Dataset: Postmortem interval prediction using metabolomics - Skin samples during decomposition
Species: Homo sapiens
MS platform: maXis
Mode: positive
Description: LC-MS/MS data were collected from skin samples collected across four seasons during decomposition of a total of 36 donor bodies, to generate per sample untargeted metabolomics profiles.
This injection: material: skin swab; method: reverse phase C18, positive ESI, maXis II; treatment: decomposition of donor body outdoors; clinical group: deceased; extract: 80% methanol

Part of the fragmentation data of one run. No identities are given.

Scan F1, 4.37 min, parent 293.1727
123.0401 : 22
129.0960 : 9
177.0904 : 9
183.0978 : 13
235.1262 : 11
236.1165 : 9
247.1647 : 10
277.1768 : 10
291.1181 : 9
293.1707 : 100

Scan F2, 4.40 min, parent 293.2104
123.0387 : 59
124.0724 : 43
127.1036 : 49
133.1031 : 51
173.0876 : 47
209.1174 : 83
229.0810 : 43
267.0634 : 46
275.1960 : 100
277.1668 : 77

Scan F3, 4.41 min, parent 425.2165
143.1101 : 25
171.0443 : 11
180.9795 : 11
183.0776 : 13
353.1882 : 12
391.2027 : 14
409.2256 : 12
423.2148 : 42
423.2664 : 14
425.2104 : 100

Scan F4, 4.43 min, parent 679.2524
337.1078 : 46
337.1990 : 6
338.1081 : 18
351.2128 : 39
353.2253 : 9
365.1351 : 100
365.2016 : 7
366.1337 : 21
367.2038 : 9
677.2794 : 7

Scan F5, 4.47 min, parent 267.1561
109.1063 : 5
135.0843 : 3
179.1001 : 4
179.1399 : 5
183.1003 : 3
190.1487 : 4
233.1578 : 4
244.9500 : 3
248.1786 : 3
267.1556 : 100

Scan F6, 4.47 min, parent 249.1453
93.0721 : 12
95.0843 : 9
133.0992 : 8
165.0909 : 7
177.1200 : 9
197.0111 : 7
205.0842 : 7
217.1184 : 7
247.0775 : 9
249.1466 : 100

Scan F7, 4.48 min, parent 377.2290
115.0800 : 25
149.0583 : 23
173.1326 : 24
263.1177 : 27
279.1247 : 22
298.2215 : 21
359.2144 : 21
375.2069 : 43
375.2509 : 29
377.2338 : 100

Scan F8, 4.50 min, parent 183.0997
93.0720 : 16
113.9671 : 11
121.0308 : 11
124.0867 : 13
159.9557 : 8
160.9719 : 11
183.0984 : 100

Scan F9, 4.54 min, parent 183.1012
93.0634 : 86
113.9098 : 82
125.0633 : 33
125.9602 : 49
141.9595 : 100
143.1100 : 58
159.9587 : 96
165.0806 : 64
167.0671 : 91

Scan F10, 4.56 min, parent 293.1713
93.0679 : 21
111.0826 : 23
123.0469 : 28
183.0994 : 61
183.9159 : 18
185.1185 : 17
275.1689 : 22
275.1877 : 18
277.2151 : 67
293.1704 : 100

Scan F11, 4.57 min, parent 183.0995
123.0753 : 11
124.9961 : 10
130.9626 : 7
155.0761 : 6
159.0874 : 2
159.9583 : 5
161.0928 : 7
164.0774 : 7
177.9763 : 7
183.0974 : 100

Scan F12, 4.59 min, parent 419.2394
189.1158 : 8
227.1282 : 9
229.1434 : 10
233.1098 : 16
245.1339 : 20
261.1146 : 8
399.2439 : 11
417.2148 : 14
417.2511 : 14
419.2405 : 100

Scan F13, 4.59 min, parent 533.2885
151.0801 : 64
249.1120 : 65
255.1431 : 74
261.0940 : 65
337.1136 : 100
365.1527 : 82
401.2216 : 88
419.1756 : 60
531.2412 : 57
531.3585 : 73

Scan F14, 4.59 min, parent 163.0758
105.0359 : 52
163.0776 : 100

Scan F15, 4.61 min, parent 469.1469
111.0672 : 33
161.1320 : 38
181.0848 : 38
186.1053 : 42
233.0775 : 62
261.1080 : 100
466.2457 : 36
466.2964 : 34
467.2133 : 83
467.2772 : 81

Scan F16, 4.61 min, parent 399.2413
119.0665 : 18
143.1027 : 20
183.1348 : 21
189.1056 : 20
227.1183 : 26
381.2393 : 19
382.2653 : 20
397.1336 : 25
397.2545 : 43
399.2389 : 100

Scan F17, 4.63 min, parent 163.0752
105.0346 : 48
107.0676 : 7
121.1049 : 17
129.0650 : 11
163.0726 : 100

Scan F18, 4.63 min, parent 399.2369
85.0662 : 34
95.0882 : 35
109.0677 : 42
121.0591 : 33
227.1270 : 49
255.2097 : 39
397.1711 : 35
397.2080 : 42
397.2415 : 41
399.2338 : 100

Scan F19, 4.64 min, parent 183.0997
137.0949 : 7
141.9565 : 5
155.1098 : 7
165.0929 : 14
165.1141 : 8
166.0906 : 3
177.9740 : 5
183.0970 : 100

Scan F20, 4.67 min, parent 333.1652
105.0652 : 10
123.0327 : 10
149.0582 : 100
150.0640 : 14
165.0569 : 15
169.1065 : 12
196.1080 : 11
313.2304 : 13
314.1895 : 11
331.1275 : 14

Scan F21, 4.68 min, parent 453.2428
123.1124 : 7
139.0736 : 7
151.0662 : 8
209.1142 : 10
265.1418 : 20
301.0951 : 8
351.2093 : 8
451.1960 : 15
451.2629 : 30
453.2462 : 100

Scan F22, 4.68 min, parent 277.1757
91.0506 : 65
95.0740 : 58
109.0578 : 100
148.1215 : 79
157.1035 : 65
189.0904 : 66
191.0735 : 62
193.0098 : 59
206.1137 : 69
275.2743 : 73

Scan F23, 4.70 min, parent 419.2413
227.1282 : 2
229.1337 : 3
233.0769 : 3
245.1424 : 2
292.1998 : 2
399.2450 : 8
400.2322 : 3
417.2259 : 15
417.2570 : 12
419.2395 : 100

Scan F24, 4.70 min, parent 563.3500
199.0820 : 22
251.1228 : 25
265.1376 : 26
323.1812 : 28
447.2668 : 47
489.2392 : 23
549.3336 : 27
560.3439 : 27
561.2794 : 43
561.3426 : 100

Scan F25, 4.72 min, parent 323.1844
99.0780 : 6
119.0868 : 4
145.1072 : 4
165.0833 : 5
253.1749 : 4
305.1720 : 5
306.2206 : 5
307.1858 : 5
321.2105 : 6
323.1804 : 100

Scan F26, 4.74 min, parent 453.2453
127.0691 : 2
151.0331 : 2
163.1110 : 2
227.1308 : 9
253.1369 : 2
267.1557 : 2
451.1828 : 5
451.2304 : 9
451.2635 : 17
453.2453 : 100

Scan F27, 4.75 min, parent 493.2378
111.0804 : 2
228.1371 : 2
249.1187 : 4
295.1483 : 2
304.1753 : 2
307.1853 : 2
473.2671 : 2
491.2638 : 3
491.3056 : 3
493.2348 : 100

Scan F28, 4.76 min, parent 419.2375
105.0368 : 11
233.0698 : 13
245.1330 : 11
249.0920 : 11
303.1467 : 30
319.1496 : 12
361.2332 : 11
417.2231 : 38
417.2583 : 22
419.2318 : 100

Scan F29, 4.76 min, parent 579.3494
261.1104 : 19
267.1550 : 44
293.1694 : 21
337.0912 : 39
338.1053 : 23
363.2119 : 15
461.2481 : 14
463.2754 : 14
577.3359 : 100
579.3471 : 65

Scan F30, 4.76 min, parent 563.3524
261.1024 : 13
263.1205 : 14
277.1747 : 16
293.1753 : 13
323.1677 : 16
335.2178 : 15
337.0987 : 20
561.2195 : 14
561.3412 : 50
563.3531 : 100

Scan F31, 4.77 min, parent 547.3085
213.1179 : 51
227.1308 : 30
233.0766 : 31
337.1037 : 100
387.2094 : 25
387.2369 : 28
401.2189 : 30
529.2963 : 44
545.3329 : 35
547.3072 : 81

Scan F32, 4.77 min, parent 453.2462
163.1248 : 13
167.0698 : 17
225.1481 : 17
275.1860 : 14
293.1674 : 20
435.2869 : 14
437.2791 : 13
451.1870 : 29
451.2593 : 56
453.2520 : 100

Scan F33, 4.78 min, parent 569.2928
245.1382 : 17
265.1337 : 13
313.0518 : 13
365.1235 : 12
381.1827 : 12
409.1961 : 19
566.2902 : 16
566.3494 : 13
567.2893 : 35
569.2892 : 100

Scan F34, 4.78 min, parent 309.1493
133.0622 : 8
162.0700 : 25
163.0783 : 9
175.0745 : 7
189.0937 : 7
235.0794 : 13
255.1056 : 7
291.1878 : 10
307.1828 : 11
309.1476 : 100

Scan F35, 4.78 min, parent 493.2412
121.0549 : 17
126.0989 : 16
165.0246 : 16
285.2293 : 17
295.1823 : 16
300.1905 : 20
337.1061 : 38
491.1874 : 23
491.2864 : 100
493.2476 : 83

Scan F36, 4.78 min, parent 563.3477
227.1251 : 12
261.1091 : 9
267.1614 : 10
293.1760 : 9
323.1686 : 11
337.0976 : 18
387.2115 : 9
560.3347 : 15
561.3359 : 54
563.3458 : 100

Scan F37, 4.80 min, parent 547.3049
227.1232 : 17
233.0814 : 17
245.1256 : 10
261.1057 : 10
335.1703 : 12
337.1095 : 100
338.0978 : 28
359.2160 : 11
529.2875 : 17
545.3363 : 32

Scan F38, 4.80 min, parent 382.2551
109.0865 : 36
129.0921 : 31
148.0596 : 100
165.1138 : 31
167.1103 : 37
193.1253 : 44
235.2041 : 43
239.0824 : 31
363.2047 : 51
382.2540 : 67

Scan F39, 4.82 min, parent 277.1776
95.0819 : 10
123.1097 : 10
140.0843 : 11
177.1353 : 11
177.1705 : 11
191.1310 : 8
196.9435 : 11
221.0292 : 9
234.1402 : 10
277.1735 : 100

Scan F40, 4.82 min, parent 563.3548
233.0799 : 9
269.1299 : 15
319.1122 : 9
319.1883 : 40
337.1039 : 16
395.2130 : 10
505.3208 : 10
561.2313 : 10
561.3451 : 39
563.3506 : 100

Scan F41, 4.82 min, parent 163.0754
105.0323 : 32
163.0727 : 100

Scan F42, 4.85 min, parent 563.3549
249.0926 : 12
269.1338 : 14
317.1666 : 12
319.1203 : 14
319.1891 : 19
337.1063 : 31
447.2419 : 13
447.2675 : 12
561.3378 : 83
563.3568 : 100

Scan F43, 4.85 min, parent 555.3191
137.0904 : 28
267.1529 : 26
269.1387 : 35
297.1335 : 23
307.1645 : 26
309.2121 : 28
319.1873 : 40
553.2495 : 28
553.2999 : 37
555.3204 : 100

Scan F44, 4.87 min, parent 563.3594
249.1031 : 20
251.1216 : 16
319.1687 : 27
337.0602 : 14
337.0975 : 29
365.1416 : 15
447.2722 : 17
461.2832 : 14
547.3010 : 18
561.3398 : 100

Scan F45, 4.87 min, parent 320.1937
114.0403 : 34
203.9976 : 57
207.0653 : 37
267.0483 : 36
277.1709 : 35
283.1896 : 40
301.1953 : 45
303.1487 : 77
318.1362 : 40
320.1906 : 100

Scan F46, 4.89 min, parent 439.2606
121.0637 : 15
123.0423 : 19
143.1053 : 14
227.1377 : 22
239.0902 : 17
267.1155 : 14
269.1431 : 14
437.2129 : 32
437.2482 : 58
439.2576 : 100

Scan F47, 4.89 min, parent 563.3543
249.1111 : 9
265.1423 : 10
267.1484 : 15
337.1056 : 30
361.2355 : 9
363.1901 : 9
371.2125 : 8
561.2358 : 8
561.3342 : 48
563.3473 : 100

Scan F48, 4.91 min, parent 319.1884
97.1103 : 7
149.0639 : 6
171.0327 : 7
211.0874 : 8
221.0513 : 7
243.1955 : 12
254.8874 : 7
271.0326 : 8
317.1530 : 7
319.1880 : 100

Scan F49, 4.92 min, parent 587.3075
185.1545 : 61
189.1134 : 54
227.1331 : 58
245.1379 : 73
261.1036 : 100
351.2100 : 57
399.1833 : 47
569.2361 : 62
584.2814 : 51
585.3345 : 54

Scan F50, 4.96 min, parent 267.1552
96.0906 : 7
133.1054 : 5
166.0899 : 5
217.0669 : 5
233.1999 : 5
249.1149 : 4
249.1505 : 10
250.1418 : 5
251.1955 : 7
267.1534 : 100

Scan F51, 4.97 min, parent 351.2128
99.0429 : 10
159.1076 : 7
163.0583 : 6
165.0564 : 6
166.0724 : 8
236.1316 : 6
283.0985 : 7
305.2309 : 6
349.1985 : 36
351.2115 : 100

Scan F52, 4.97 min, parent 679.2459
267.1147 : 5
335.2201 : 5
337.1016 : 41
338.1077 : 9
339.1266 : 6
339.2070 : 6
365.0595 : 8
365.1358 : 100
366.1432 : 18
677.4001 : 9

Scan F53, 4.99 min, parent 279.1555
95.0785 : 3
97.1075 : 3
105.0721 : 3
123.0841 : 3
149.0204 : 3
179.0973 : 3
247.0883 : 3
255.1279 : 3
277.1747 : 3
279.1559 : 100

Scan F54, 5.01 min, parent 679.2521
335.2258 : 6
337.1029 : 50
338.1121 : 11
365.0594 : 6
365.1338 : 100
365.1933 : 6
366.1400 : 25
367.1883 : 5
677.3654 : 5
677.3989 : 5

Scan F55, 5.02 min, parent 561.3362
251.1321 : 88
315.1764 : 51
323.1854 : 49
421.2250 : 57
461.2777 : 53
503.2881 : 58
505.2904 : 92
544.3224 : 72
559.2573 : 78
559.3264 : 100

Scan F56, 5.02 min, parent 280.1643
113.1423 : 64
125.1283 : 71
137.1353 : 69
145.1034 : 66
165.1293 : 56
165.1617 : 68
259.1345 : 69
261.2241 : 100
263.1980 : 56
280.1619 : 58

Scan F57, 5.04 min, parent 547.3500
171.1047 : 32
189.1091 : 30
245.1403 : 37
337.1007 : 93
338.1029 : 31
359.2407 : 40
369.2252 : 25
387.2354 : 100
529.3311 : 53
547.3527 : 82

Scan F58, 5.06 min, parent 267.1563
107.0873 : 5
110.1050 : 4
133.8649 : 4
135.0085 : 5
164.0804 : 5
193.1216 : 4
225.1020 : 5
249.1421 : 6
251.1953 : 6
267.1555 : 100

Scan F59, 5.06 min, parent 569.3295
163.0764 : 21
245.1417 : 26
293.1981 : 25
337.0970 : 21
381.2128 : 18
395.2043 : 22
397.2013 : 17
567.2626 : 32
567.3076 : 67
569.3332 : 100

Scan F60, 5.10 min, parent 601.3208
189.1124 : 27
227.0943 : 23
227.1273 : 81
365.1302 : 39
397.2195 : 33
413.2187 : 100
414.2108 : 22
415.2249 : 31
583.3145 : 92
584.3015 : 37

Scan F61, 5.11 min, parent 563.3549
189.1269 : 15
265.1390 : 20
267.1573 : 13
325.1883 : 14
337.0985 : 27
447.2840 : 13
497.1721 : 13
561.1664 : 13
561.3203 : 77
563.3564 : 100

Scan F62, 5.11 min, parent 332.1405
113.0645 : 9
123.1227 : 11
129.0589 : 8
143.1026 : 9
149.0627 : 100
207.1349 : 10
239.0921 : 9
294.2745 : 10
299.0799 : 9
330.2394 : 12

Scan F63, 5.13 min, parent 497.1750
99.0436 : 13
233.0758 : 12
261.0712 : 13
261.1151 : 23
277.0440 : 11
277.0695 : 18
375.1128 : 13
495.2043 : 8
495.3090 : 10
497.1712 : 100

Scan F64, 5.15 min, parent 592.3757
189.1181 : 36
227.1180 : 68
251.1237 : 34
277.1797 : 95
337.1054 : 100
387.2146 : 38
387.2331 : 35
571.3368 : 37
590.2886 : 62
590.3848 : 38

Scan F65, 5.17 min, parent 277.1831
89.0639 : 100
117.0683 : 68
117.0924 : 69
135.0781 : 68
154.1142 : 69
161.0609 : 72
213.0827 : 68
215.0224 : 82
254.0722 : 73
259.1331 : 90

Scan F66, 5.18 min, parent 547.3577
179.0173 : 9
227.1230 : 12
233.0876 : 26
262.1192 : 12
337.1066 : 100
338.1046 : 26
545.2563 : 16
545.3002 : 25
545.3491 : 48
547.3620 : 43

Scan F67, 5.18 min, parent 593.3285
227.1272 : 26
267.1521 : 29
279.1493 : 38
283.1550 : 23
337.1119 : 100
437.1869 : 24
439.2202 : 36
591.2808 : 31
591.3412 : 65
591.3870 : 59

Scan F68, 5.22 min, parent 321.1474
125.0948 : 47
189.1084 : 43
207.0974 : 27
227.0236 : 24
245.0656 : 77
263.0749 : 100
283.0956 : 28
295.2085 : 20
319.1781 : 22
321.1448 : 34

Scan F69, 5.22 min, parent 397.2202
121.0496 : 10
159.1266 : 10
177.0589 : 14
219.1686 : 10
363.2612 : 10
377.2702 : 17
395.1562 : 22
395.2070 : 11
395.2575 : 10
397.2178 : 100

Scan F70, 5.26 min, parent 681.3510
337.1055 : 64
338.1052 : 13
365.1342 : 100
365.2401 : 8
366.1338 : 24
409.1931 : 6
679.3230 : 5
679.3522 : 7
679.3859 : 5
679.4507 : 11

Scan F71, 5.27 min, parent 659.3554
189.1113 : 39
227.1256 : 100
249.1474 : 26
345.1548 : 26
397.2108 : 42
415.1988 : 27
415.2309 : 47
453.2529 : 26
471.2614 : 25
623.3156 : 43

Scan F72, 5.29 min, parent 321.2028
95.0801 : 11
215.0322 : 10
218.8586 : 9
249.1379 : 8
262.1464 : 10
298.6876 : 8
303.2153 : 14
319.1895 : 28
319.3064 : 19
321.2007 : 100

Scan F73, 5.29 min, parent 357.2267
121.0337 : 15
127.1012 : 26
163.0590 : 16
163.0762 : 39
179.0620 : 13
281.2107 : 23
319.2083 : 14
355.2051 : 29
355.2707 : 43
357.2239 : 100

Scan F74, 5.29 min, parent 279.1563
135.1010 : 11
135.1194 : 12
157.0966 : 20
181.1014 : 13
197.1406 : 11
219.2107 : 13
243.2083 : 19
263.1975 : 12
277.2104 : 14
279.1531 : 100

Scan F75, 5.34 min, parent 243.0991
95.0340 : 13
95.0844 : 15
99.0422 : 18
111.0837 : 20
127.0732 : 13
165.0906 : 19
173.1089 : 23
209.0674 : 19
225.1109 : 14
243.0986 : 100

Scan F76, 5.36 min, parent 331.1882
105.0182 : 17
149.0425 : 55
149.0634 : 59
150.0646 : 27
159.1160 : 16
263.0925 : 20
268.2517 : 18
329.1414 : 23
329.1840 : 20
331.1834 : 100

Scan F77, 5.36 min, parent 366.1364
185.1367 : 7
211.0973 : 9
243.0990 : 11
249.0643 : 11
249.1315 : 9
305.1697 : 8
327.0023 : 10
364.2296 : 12
364.2578 : 12
366.1406 : 100

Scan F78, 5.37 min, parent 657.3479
189.1105 : 26
227.1284 : 100
228.1258 : 21
337.1115 : 24
397.2154 : 42
415.2273 : 60
469.2452 : 56
470.2446 : 27
639.3516 : 34
655.3587 : 21

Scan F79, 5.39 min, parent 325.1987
105.0328 : 75
105.0698 : 37
149.0555 : 100
158.0795 : 30
220.1820 : 33
261.1671 : 34
266.2527 : 30
307.2496 : 46
323.1335 : 31
323.2151 : 86

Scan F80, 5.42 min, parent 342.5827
105.0337 : 100
106.0374 : 9
149.0604 : 82
150.0631 : 10
163.0757 : 40
182.9757 : 7
239.0030 : 9
265.0131 : 8
283.0236 : 76
284.0294 : 14

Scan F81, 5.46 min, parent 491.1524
105.0327 : 63
149.0592 : 69
215.0178 : 27
334.0977 : 100
371.0817 : 49
373.2271 : 27
475.1071 : 60
476.0938 : 31
489.2666 : 30
489.2981 : 59

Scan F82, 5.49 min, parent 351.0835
105.0329 : 21
109.1056 : 21
149.0406 : 33
149.0632 : 37
151.0337 : 35
333.1635 : 24
349.1382 : 25
349.1899 : 90
349.2223 : 47
351.0821 : 100

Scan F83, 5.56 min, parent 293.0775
161.1312 : 22
167.1064 : 21
185.1059 : 27
193.1186 : 31
205.1231 : 28
251.1360 : 20
275.1916 : 55
291.1508 : 26
291.1795 : 58
293.0750 : 100

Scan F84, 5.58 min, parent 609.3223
233.0831 : 23
293.2050 : 14
337.0725 : 17
337.1092 : 32
339.2436 : 15
353.1031 : 21
421.2166 : 19
607.2887 : 12
607.3343 : 17
609.3257 : 100

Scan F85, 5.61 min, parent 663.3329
249.1143 : 13
337.1037 : 100
349.1964 : 11
351.2176 : 16
353.0966 : 12
365.1461 : 9
367.2115 : 9
475.2041 : 9
661.4065 : 9
663.3354 : 27

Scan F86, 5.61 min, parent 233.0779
91.0511 : 1
105.0120 : 2
106.0331 : 3
125.0725 : 3
163.0650 : 3
169.1519 : 2
200.1644 : 3
215.0221 : 2
233.0757 : 100

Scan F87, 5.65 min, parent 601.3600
227.1238 : 89
261.0980 : 37
365.1367 : 100
401.2583 : 37
413.2568 : 53
415.2405 : 33
583.3508 : 34
585.3174 : 41
599.3311 : 42
599.3631 : 35

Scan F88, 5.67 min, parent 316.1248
95.0861 : 2
105.0324 : 11
149.0598 : 100
150.0603 : 5
151.1074 : 2
261.2138 : 4
279.2307 : 10
297.0783 : 2
297.2099 : 3
297.2424 : 8

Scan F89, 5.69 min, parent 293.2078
159.1186 : 29
165.1301 : 22
215.0181 : 38
230.9689 : 24
249.2195 : 23
275.1736 : 27
277.2173 : 65
289.0320 : 28
291.1531 : 34
291.1915 : 100

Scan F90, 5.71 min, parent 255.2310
95.0854 : 21
121.1036 : 21
123.1202 : 39
149.1303 : 29
167.1440 : 28
181.1585 : 34
195.1787 : 21
219.2100 : 54
237.2237 : 100
238.2274 : 22

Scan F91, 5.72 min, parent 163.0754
91.8852 : 12
105.0335 : 51
163.0775 : 100

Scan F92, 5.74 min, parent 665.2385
337.1036 : 73
337.2311 : 3
338.1021 : 18
351.1165 : 100
352.1240 : 21
353.1066 : 4
353.1359 : 5
365.1474 : 3
663.3394 : 4
663.3850 : 5

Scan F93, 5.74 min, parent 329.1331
119.0335 : 17
119.0461 : 17
149.0157 : 8
149.0602 : 20
163.0573 : 22
163.0770 : 100
164.0879 : 14
165.1298 : 10
171.1433 : 7
283.2185 : 8

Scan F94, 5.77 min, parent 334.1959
127.1509 : 16
149.0190 : 14
149.0611 : 100
150.0597 : 70
153.0841 : 18
207.1024 : 16
266.1272 : 14
275.1086 : 15
279.0901 : 16
332.1892 : 72

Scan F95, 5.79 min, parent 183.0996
96.9713 : 66
97.9658 : 61
107.0568 : 71
117.9585 : 65
159.9218 : 70
160.9754 : 100
164.1184 : 59
165.0972 : 63
167.1481 : 62
177.9619 : 65

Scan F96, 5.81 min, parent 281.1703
81.0737 : 8
111.0848 : 9
149.0975 : 10
155.1048 : 8
165.1252 : 8
204.1078 : 8
235.0703 : 10
263.2016 : 11
264.2502 : 10
281.1720 : 100

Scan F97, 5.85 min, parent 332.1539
133.1066 : 10
149.0130 : 8
149.0308 : 6
149.0611 : 100
173.1212 : 7
175.1047 : 6
181.1549 : 7
294.1732 : 7
313.2068 : 7
315.2328 : 6

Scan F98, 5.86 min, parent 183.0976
95.0905 : 17
97.9664 : 20
113.9643 : 12
127.9389 : 7
159.9418 : 17
159.9745 : 30
165.1032 : 20
183.0956 : 100

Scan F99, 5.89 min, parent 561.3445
227.1284 : 19
246.1277 : 16
249.1478 : 18
261.1128 : 25
337.0757 : 30
337.1116 : 28
559.2516 : 33
559.3043 : 29
559.3507 : 38
561.3384 : 100

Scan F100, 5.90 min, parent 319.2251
116.1129 : 5
219.1343 : 5
237.2269 : 6
243.0959 : 8
251.1624 : 8
283.2550 : 6
301.1700 : 5
301.2030 : 12
317.2179 : 13
319.2217 : 100

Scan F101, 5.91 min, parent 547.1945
125.1001 : 9
233.0781 : 32
335.2157 : 17
337.1048 : 100
338.1079 : 23
361.1984 : 8
544.2685 : 11
544.3248 : 16
545.2717 : 15
545.3445 : 36

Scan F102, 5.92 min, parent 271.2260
83.0880 : 8
111.1204 : 16
135.1076 : 11
153.0934 : 10
161.0566 : 8
217.1768 : 13
225.2238 : 13
235.2008 : 14
254.2341 : 8
271.2253 : 100

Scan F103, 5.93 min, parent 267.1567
141.1215 : 4
179.0062 : 5
231.1006 : 5
233.1585 : 4
235.2129 : 4
249.1363 : 5
249.1544 : 5
249.1904 : 7
251.1964 : 11
267.1560 : 100

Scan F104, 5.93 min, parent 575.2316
233.0792 : 28
243.1127 : 3
261.1062 : 13
262.1072 : 5
337.0982 : 15
338.1104 : 3
365.1335 : 100
366.1347 : 17
367.1542 : 7
573.3177 : 5

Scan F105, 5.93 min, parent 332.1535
105.0352 : 29
109.0941 : 15
149.0616 : 100
151.0668 : 10
202.1308 : 10
215.0289 : 10
276.8624 : 10
293.2136 : 10
311.1912 : 12
315.1179 : 12

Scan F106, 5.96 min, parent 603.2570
163.0741 : 5
261.1111 : 88
262.1086 : 12
337.1145 : 10
340.1642 : 4
365.1346 : 100
366.1355 : 20
367.1366 : 5
601.3297 : 7
601.3838 : 8

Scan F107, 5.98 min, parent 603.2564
184.1174 : 7
261.1034 : 30
293.2104 : 7
335.3026 : 7
337.0291 : 8
337.1075 : 36
365.1373 : 100
366.1468 : 13
492.2538 : 7
601.3781 : 7

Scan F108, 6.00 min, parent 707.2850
251.1713 : 6
337.1067 : 7
351.2106 : 6
365.0545 : 5
365.0875 : 20
365.1345 : 100
366.1443 : 21
391.2383 : 5
395.2419 : 6
531.2999 : 5

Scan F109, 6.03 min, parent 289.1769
153.0841 : 8
166.0448 : 6
193.0835 : 8
197.1891 : 6
255.2336 : 13
269.1831 : 6
271.2217 : 11
273.2260 : 9
283.0641 : 6
289.1776 : 100

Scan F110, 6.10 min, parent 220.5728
105.0346 : 100
106.0349 : 29
163.0649 : 45
163.0767 : 50
164.0836 : 14
189.0517 : 15
197.0116 : 24
200.9747 : 18
212.9803 : 13
216.0305 : 14

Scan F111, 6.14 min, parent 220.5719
105.0323 : 32
106.0198 : 12
163.0742 : 100
163.9865 : 15
178.9619 : 9
179.0031 : 8
182.9727 : 8
193.9718 : 8
196.9940 : 12
201.0612 : 12

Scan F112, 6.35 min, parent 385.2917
105.0662 : 2
147.1061 : 2
193.1516 : 2
221.0769 : 2
277.1700 : 2
295.1635 : 2
351.2394 : 2
368.2910 : 2
383.2476 : 2
385.2902 : 100

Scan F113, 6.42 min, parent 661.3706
133.0905 : 6
319.2182 : 5
337.1002 : 4
365.0109 : 3
365.1366 : 100
365.2658 : 6
366.1345 : 18
367.1389 : 5
658.4985 : 4
659.3719 : 4

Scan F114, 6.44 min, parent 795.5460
241.1177 : 1
307.1401 : 1
319.2289 : 1
365.1461 : 1
791.5865 : 1
792.4290 : 1
792.6033 : 2
793.4900 : 5
793.5228 : 5
795.5402 : 100

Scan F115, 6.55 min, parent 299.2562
97.1042 : 34
111.1192 : 17
123.1196 : 12
253.2460 : 15
261.2222 : 15
263.2400 : 39
279.2349 : 50
280.2353 : 16
297.2307 : 15
299.2539 : 100

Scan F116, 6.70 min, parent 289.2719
85.1019 : 54
99.1144 : 84
107.0655 : 100
113.1172 : 27
113.1347 : 50
172.9823 : 31
183.2142 : 41
249.1712 : 28
260.1229 : 28
289.2696 : 70

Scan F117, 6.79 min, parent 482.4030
125.0975 : 9
133.0862 : 15
177.1101 : 14
283.1766 : 43
462.3299 : 10
465.3726 : 100
466.3788 : 36
467.3732 : 10
480.3331 : 10
482.3965 : 92

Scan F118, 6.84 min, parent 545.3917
163.0687 : 5
227.1156 : 5
233.0820 : 5
245.1384 : 6
337.0425 : 3
337.0947 : 17
439.2303 : 3
543.2909 : 4
543.3422 : 5
545.3985 : 100
